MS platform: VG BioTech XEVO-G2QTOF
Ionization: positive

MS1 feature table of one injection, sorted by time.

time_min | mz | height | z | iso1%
2.54 | 158.088 | 3.3e2 | - | -
2.54 | 154.992 | 3.5e2 | - | -
2.55 | 175.116 | 4.0e2 | - | -
2.55 | 174.128 | 4.2e2 | - | -
2.55 | 194.136 | 7.5e2 | - | -
2.55 | 182.987 | 4.4e2 | - | -
2.55 | 319.130 | 6.5e2 | - | -
2.55 | 174.132 | 4.8e2 | - | -
2.56 | 182.985 | 5.5e2 | - | -
2.56 | 225.073 | 3.7e2 | - | -
2.56 | 169.977 | 5.9e2 | - | -
2.57 | 206.042 | 3.5e2 | - | -
2.57 | 143.121 | 3.6e2 | - | -
2.57 | 203.139 | 7.1e2 | - | -
2.57 | 139.088 | 5.3e2 | - | -
2.57 | 125.023 | 4.1e2 | - | -
2.58 | 132.102 | 7.1e2 | - | -
2.58 | 189.123 | 7.3e2 | - | -
2.58 | 143.118 | 7.7e2 | - | -
2.59 | 355.113 | 7.8e2 | - | -
2.59 | 203.137 | 5.0e2 | - | -
2.59 | 155.070 | 4.2e2 | - | -
2.59 | 190.097 | 3.9e2 | - | -
2.60 | 229.157 | 5.3e2 | - | -
2.60 | 186.956 | 8.8e2 | - | -
2.60 | 394.101 | 4.3e2 | - | -
2.61 | 199.059 | 4.2e2 | - | -
2.61 | 393.095 | 4.9e2 | - | -
2.63 | 128.950 | 6.1e2 | - | -
2.63 | 243.134 | 7.9e2 | - | -
2.63 | 393.104 | 3.7e2 | - | -
2.64 | 188.110 | 7.5e2 | - | -
2.64 | 400.141 | 3.3e2 | - | -
2.64 | 247.132 | 3.5e2 | - | -
2.65 | 229.155 | 3.6e2 | - | -
2.66 | 229.151 | 4.0e2 | - | -
2.66 | 238.091 | 8.1e2 | - | -
2.67 | 171.995 | 3.3e2 | - | -
2.67 | 350.077 | 3.3e2 | - | -
2.68 | 319.135 | 4.9e2 | - | -
